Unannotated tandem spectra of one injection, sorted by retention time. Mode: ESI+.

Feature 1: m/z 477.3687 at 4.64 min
174.0894 9
198.7787 8
237.2841 8
238.1218 9
249.1434 7
250.1781 100
251.1253 17
251.1700 12
266.1548 17
287.1370 7
296.9734 8
306.1007 8
323.9024 8
408.9879 7

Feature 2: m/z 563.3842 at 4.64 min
160.8102 100
169.1046 80
170.0143 78
267.0888 89
268.9298 78
308.0713 73
325.2183 76
342.3140 85
356.1377 82
373.0948 95
428.0910 89
448.1909 69
456.8576 82
494.8171 85

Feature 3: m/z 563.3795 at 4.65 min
128.0730 3
220.9372 3
250.1810 2
290.0107 2
301.0722 2
371.0637 2
385.0879 2
412.4642 2
413.6777 2
424.2574 2
551.9301 3
557.4755 3
559.5215 4
563.3753 100

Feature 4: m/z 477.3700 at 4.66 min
123.1170 11
132.9799 12
182.9224 10
185.0092 12
195.7735 11
211.1234 11
250.1751 100
251.1852 23
280.8347 11
293.9217 13
360.1646 18
371.2133 11
390.0287 11
410.2561 11

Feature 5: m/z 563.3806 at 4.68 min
107.9654 3
279.1827 3
317.0364 2
323.8914 2
331.2216 3
341.2466 2
351.8503 3
356.1472 3
443.9617 2
448.5192 2
505.3203 2
529.4529 2
559.5496 2
563.3747 100

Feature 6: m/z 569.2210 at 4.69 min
151.0880 23
155.0574 20
181.0483 21
235.1335 25
251.0001 21
300.1104 32
356.1416 100
357.1430 34
358.1385 58
358.1804 23
359.1352 21
368.8776 22
377.2154 22
549.2184 30

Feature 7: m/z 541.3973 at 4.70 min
117.0908 86
175.9932 75
202.1092 90
227.8900 78
235.2160 78
351.8579 75
386.4684 83
395.4837 86
404.4915 100
410.0344 92
433.4817 90
433.9417 75
449.9706 73
466.5308 75

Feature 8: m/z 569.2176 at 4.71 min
172.1097 13
203.0270 12
300.9928 11
314.0959 19
315.1151 11
340.1337 11
354.2101 10
356.1417 100
357.1418 16
358.1376 20
359.1522 16
411.3816 15
429.8510 12
550.2131 17

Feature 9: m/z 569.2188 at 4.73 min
244.1515 4
280.1106 5
314.0939 21
315.0992 5
316.0910 7
328.1515 5
350.0348 4
356.1400 100
357.1414 22
358.1377 28
359.1386 11
385.1700 5
551.1984 5
567.2304 6

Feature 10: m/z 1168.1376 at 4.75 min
158.9729 63
177.0562 46
245.0604 48
247.1250 55
251.1251 77
265.1309 50
265.1568 49
413.2891 46
539.7750 52
583.8566 62
775.2045 62
943.9974 100
1091.9358 48
1124.0598 48

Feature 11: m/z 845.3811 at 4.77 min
146.1842 27
230.0976 20
236.9590 19
256.9631 24
306.6961 27
313.2769 24
318.1232 100
319.1357 21
426.8643 19
530.7589 19
546.1610 22
555.1515 25
807.9938 63
808.0397 37

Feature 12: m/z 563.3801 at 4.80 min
156.8967 18
199.0506 21
222.2346 21
254.9823 22
288.9268 17
299.9299 20
303.7508 17
331.8773 20
334.6714 22
356.1490 19
383.1565 20
531.0474 22
561.3534 29
563.3784 100

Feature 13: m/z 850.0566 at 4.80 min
175.9851 41
356.8931 39
389.8435 37
429.8794 39
461.8562 43
480.3009 39
499.0445 35
598.2899 47
616.8433 44
675.9863 40
695.9730 46
807.9753 64
808.0118 100
809.0154 54

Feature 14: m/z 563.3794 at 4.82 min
239.8969 18
240.0603 20
248.1356 21
307.1109 23
310.1809 27
317.8625 23
356.1490 19
372.1223 19
386.1975 24
441.9759 21
469.8162 21
548.9318 19
561.3618 41
563.3781 100

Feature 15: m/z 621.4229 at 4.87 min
97.9535 5
172.8626 5
198.0385 6
339.2204 5
421.9812 5
442.9980 5
487.3456 6
562.3737 5
563.6534 6
565.9665 5
588.1835 5
601.5668 5
605.4637 5
621.4158 100

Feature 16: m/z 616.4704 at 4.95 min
167.0042 89
172.8703 76
341.0445 96
365.1676 87
369.4512 84
371.7156 84
382.1173 91
385.1619 91
421.9687 80
428.3584 84
429.3393 96
478.3274 82
545.3148 100
613.8026 100

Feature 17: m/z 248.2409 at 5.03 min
104.9671 36
106.0652 100
110.0726 43
116.9357 46
120.0773 42
120.9907 44
129.0027 44
152.9801 42
162.9117 38
164.1426 42
164.9197 39
167.0634 38
191.1669 40
193.9148 50

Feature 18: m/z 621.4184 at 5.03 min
162.0973 24
231.0677 17
289.0522 21
298.2126 17
316.1121 18
333.8602 22
376.7788 17
388.9091 20
414.8401 19
437.8060 26
483.8585 23
537.3777 18
619.4037 60
621.4188 100

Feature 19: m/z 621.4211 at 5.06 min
235.1335 37
304.9037 28
331.1963 27
386.1313 28
395.1156 27
438.2059 30
442.5036 34
443.1486 26
448.2664 28
535.7503 26
618.8624 27
619.3962 100
619.5161 26
621.4197 83

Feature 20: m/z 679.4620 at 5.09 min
159.0908 23
224.9579 22
321.1534 22
339.0259 19
377.9232 19
457.0614 18
483.4339 30
486.2211 21
493.8254 20
529.2560 20
547.0777 22
559.8980 23
677.9611 20
679.4584 100

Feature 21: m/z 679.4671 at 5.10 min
161.0221 11
207.1026 13
261.1371 12
327.1987 10
338.8976 14
353.2555 13
364.1035 14
384.8534 13
394.1943 11
414.8807 10
493.1313 13
494.4714 16
676.6816 11
679.4593 100

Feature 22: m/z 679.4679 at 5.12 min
264.9592 3
270.8916 4
369.9527 4
383.2349 3
405.1323 3
425.0202 4
510.1415 3
528.5651 4
545.3429 4
546.1100 4
568.9010 3
592.0367 3
675.3727 4
679.4581 100

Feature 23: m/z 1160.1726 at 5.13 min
135.0027 9
203.0752 10
212.1599 12
219.8469 12
239.1002 9
239.1637 100
239.2095 13
243.1201 10
244.1608 9
278.1993 10
744.6403 10
877.3582 10
943.9805 18
945.5826 10

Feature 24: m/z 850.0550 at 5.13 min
220.9106 34
285.1169 32
320.1022 32
349.8783 33
350.9706 31
378.8448 36
412.9332 35
540.6401 35
542.0479 32
578.7701 35
678.9048 33
755.8157 32
808.0076 100
808.2667 34

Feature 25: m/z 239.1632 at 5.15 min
101.9508 39
123.1303 34
127.0054 30
127.0502 39
156.0835 75
170.0895 38
171.1069 33
184.1142 100
197.1208 30
197.9992 45
207.0883 41
209.1039 30

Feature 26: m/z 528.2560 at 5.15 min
102.1177 9
109.1001 16
132.0854 13
135.0817 31
135.1165 9
139.0764 10
146.0572 22
149.1333 12
151.1474 14
195.1346 26
292.1113 100
293.1116 26
294.1087 13
528.2513 53

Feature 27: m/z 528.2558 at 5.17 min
111.0751 15
130.0690 15
133.0985 24
139.0768 25
149.1305 23
152.1471 16
191.1422 21
195.1369 34
261.1597 17
292.1117 100
293.1114 44
294.1054 18
335.2272 21
528.2513 87

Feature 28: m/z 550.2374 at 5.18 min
81.8676 21
114.0993 21
140.8152 20
184.0845 25
187.0723 20
223.1615 22
254.9762 21
343.1956 21
358.9871 21
401.4710 21
411.9348 21
438.2001 21
493.1712 19
550.2343 100

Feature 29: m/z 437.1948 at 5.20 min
146.8324 28
158.9504 30
207.1285 19
226.0251 21
226.9536 25
232.1068 19
233.1055 20
268.2089 19
284.1801 20
303.1234 68
372.2917 18
378.1518 27
392.2962 27
437.2008 100

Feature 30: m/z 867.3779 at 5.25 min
215.0920 5
243.9802 5
272.9327 4
296.9627 5
297.9272 4
342.7188 4
437.1867 6
447.8618 5
449.2781 6
453.1660 100
454.1658 30
455.1664 18
479.8607 4
788.8065 4

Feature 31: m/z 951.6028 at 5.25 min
207.9770 10
283.0100 11
291.6805 10
324.6582 11
338.8865 10
437.1314 21
437.1934 100
438.1960 52
439.2006 16
538.3765 16
616.0677 12
734.3832 10
761.8954 10
931.5699 10

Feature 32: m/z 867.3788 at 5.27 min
201.9309 16
222.0034 15
254.9190 14
322.9500 14
354.7946 16
425.9972 14
437.1928 25
453.1644 100
454.1713 37
465.2333 17
466.2770 15
614.7349 14
645.3720 15
698.1069 15

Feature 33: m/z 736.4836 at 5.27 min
216.2730 18
255.0620 21
298.9176 13
320.1163 16
370.3661 19
390.7915 15
415.0307 14
437.1894 100
438.1899 26
513.0134 16
538.3782 16
554.2515 17
575.4755 16
614.7596 16

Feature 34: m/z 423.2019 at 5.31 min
142.9846 20
197.2494 19
203.8474 20
215.0893 19
235.1153 27
238.0419 27
264.8556 20
280.0681 26
308.1655 22
313.1468 25
345.0516 20
363.1776 25
379.1664 22
423.1988 100

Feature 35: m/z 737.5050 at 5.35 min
155.0600 13
239.1641 9
348.9111 13
366.8623 15
437.1842 10
442.7969 13
486.5594 10
488.2115 12
494.3478 10
581.4403 11
606.6592 10
661.4335 12
671.7003 12
737.5034 100

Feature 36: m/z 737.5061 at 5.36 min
168.0735 6
171.0019 9
180.9574 9
197.1321 9
334.8905 6
454.1899 6
538.3290 7
569.9747 6
573.2294 7
675.4972 10
677.4591 7
679.4343 6
713.5528 6
737.5003 100

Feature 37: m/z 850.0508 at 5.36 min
236.9623 32
309.9711 37
317.1288 33
391.6500 30
414.2206 29
437.1873 49
451.9404 34
493.7773 34
554.3766 28
621.3906 39
631.8131 35
657.9525 31
807.9164 30
808.0086 100

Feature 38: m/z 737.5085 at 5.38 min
315.0974 8
385.1776 7
406.1744 8
420.8288 7
424.2388 8
440.8347 9
476.8704 8
533.0220 8
535.2576 7
537.4073 7
610.8133 9
649.3778 9
680.7054 8
737.5076 100

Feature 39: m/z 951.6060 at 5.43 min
109.9620 14
160.8732 25
382.2069 13
402.9998 18
419.8862 16
437.1931 100
438.1928 58
487.8947 15
537.3973 16
538.3795 16
585.8445 14
736.7966 14
772.6851 17
823.9194 13

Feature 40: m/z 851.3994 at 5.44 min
101.0185 30
337.0719 18
427.0824 18
437.1945 100
438.1964 19
517.3775 18
533.6839 22
537.3856 17
623.1328 17
638.7303 21
675.8537 18
676.0008 25
676.9925 17
807.9989 50

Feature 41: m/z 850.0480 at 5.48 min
227.9320 47
274.0190 63
300.9444 62
319.2232 48
337.1025 76
437.1945 100
438.1890 87
442.0306 61
537.4037 81
543.9493 47
545.9844 49
584.8188 48
807.9914 62
809.0087 53

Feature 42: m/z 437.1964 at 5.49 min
116.9702 35
131.0749 45
133.0642 100
150.0940 34
202.8966 37
214.9930 33
220.9372 38
262.0805 39
268.1893 49
277.2176 35
280.0848 33
287.1301 40
303.1340 40
378.8835 41

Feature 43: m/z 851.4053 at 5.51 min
103.8710 19
216.9585 20
231.8733 23
232.0339 25
245.9398 26
422.3164 19
437.1874 100
438.1911 60
537.4056 20
547.5203 20
660.3282 21
675.9676 34
693.9643 21
807.9956 40

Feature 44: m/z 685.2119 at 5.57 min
175.9964 17
245.7463 8
298.0400 10
305.9681 8
322.9286 8
340.0565 9
349.1898 9
353.1492 9
354.0962 100
355.0953 20
356.0916 30
357.3297 10
372.1148 10
495.2330 12

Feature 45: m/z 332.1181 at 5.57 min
102.0111 32
122.0504 34
123.0442 95
147.0663 30
154.0150 100
156.0081 54
170.0588 44
196.0798 30
204.0388 34
212.0681 32
276.0585 31
278.0562 46
286.0417 38
295.2022 29

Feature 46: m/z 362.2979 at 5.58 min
101.8704 54
102.0916 36
123.0088 26
123.1170 100
142.9488 36
186.0909 40
225.1341 26
283.2781 35
292.1159 34
302.1748 31
304.2751 27
318.1892 32
340.3162 63
341.3234 30

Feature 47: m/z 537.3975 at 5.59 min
131.0840 72
136.9825 100
169.0502 65
274.1345 71
286.3011 62
289.0219 71
295.7364 75
298.0340 62
341.9274 75
367.7777 68
376.4622 69
404.4956 88
423.2455 78
433.9443 85

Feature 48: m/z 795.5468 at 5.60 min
128.9575 22
213.1061 17
228.9368 18
246.8865 15
268.0166 18
465.1734 33
486.8579 21
491.7536 15
502.8093 19
504.9225 17
523.4663 19
537.3896 17
694.1584 22
795.5458 100

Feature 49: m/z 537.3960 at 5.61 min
154.9608 23
178.0720 19
192.9101 23
252.9400 26
255.0398 19
269.2039 20
271.1111 21
308.8646 19
321.9253 21
360.8032 22
379.9496 21
384.7052 19
494.2813 21
537.3893 100

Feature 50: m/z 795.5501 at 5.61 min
165.1319 33
179.1013 27
199.0845 32
282.1504 28
419.8618 23
437.1900 26
479.8479 26
498.7783 24
538.4211 27
541.2975 26
579.8383 28
696.0421 25
700.0438 23
795.5469 100

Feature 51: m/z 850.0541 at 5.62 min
318.8464 19
333.1516 23
444.7884 24
460.7966 21
492.7514 22
507.1565 21
512.0448 28
517.0697 21
537.3848 23
647.6799 25
653.9709 21
693.9747 26
807.9982 100
808.9911 19

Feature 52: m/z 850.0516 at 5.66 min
194.9835 28
219.2425 35
321.6568 37
363.8835 31
437.1944 85
439.1965 40
442.0184 36
474.0368 37
538.9942 29
542.8548 31
554.4676 41
656.0445 32
675.9783 35
807.9839 100

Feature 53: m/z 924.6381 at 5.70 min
321.9275 5
453.9478 4
537.3925 4
539.4036 3
563.9744 3
565.9641 3
657.9536 3
677.9728 9
678.9667 6
789.9832 13
791.0059 3
922.0089 100
922.2061 2
923.0165 33

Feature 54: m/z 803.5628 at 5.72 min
111.0123 8
184.0711 8
188.1466 7
284.2474 11
378.0281 7
415.3435 8
473.0841 7
488.9817 8
537.3905 100
538.3947 23
539.3871 14
587.8798 9
596.2919 7
673.5538 8

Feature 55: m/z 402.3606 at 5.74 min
102.0876 21
132.0749 25
136.9452 30
145.0507 18
182.0890 24
232.9383 26
282.9769 19
283.0237 19
283.2542 100
284.2859 22
285.2615 19
315.8962 20
328.1861 24
334.2351 18

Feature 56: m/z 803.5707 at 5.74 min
131.9765 18
329.9842 17
413.8357 17
417.3698 16
424.4009 29
425.1803 20
469.1483 17
503.7112 31
537.3970 100
538.3932 28
539.3907 26
540.8531 16
550.0895 20
599.1284 18

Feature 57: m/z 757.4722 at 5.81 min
198.1224 22
208.1235 21
267.9480 21
271.1503 21
301.1653 19
346.1615 21
375.7132 18
436.4078 19
437.0817 18
464.8899 18
481.4448 20
512.1167 20
539.3634 20
757.4717 100

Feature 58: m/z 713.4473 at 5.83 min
132.9891 14
187.0833 15
191.1945 16
232.0886 15
237.1247 18
259.1182 16
289.9464 16
303.9733 16
310.0482 17
315.1482 15
364.7648 15
387.9209 15
403.0359 15
713.4471 100

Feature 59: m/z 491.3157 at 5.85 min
145.0963 10
161.0956 11
168.9986 10
196.9059 12
215.1449 10
235.1712 10
236.0013 10
257.1505 100
258.1531 34
261.0571 10
263.0224 12
276.1750 24
281.1609 10
373.2333 11

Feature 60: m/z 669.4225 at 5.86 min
107.9663 21
155.0526 24
163.0669 28
223.9027 23
269.0670 22
295.1174 23
302.0817 26
324.2214 23
346.9103 24
349.2237 24
380.2332 22
397.0213 21
554.8470 22
669.4139 100

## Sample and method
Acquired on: maXis
Extract: methanol
Run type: standard
Dose: 10 µM
Project: NIH Pharmacologically Active Library
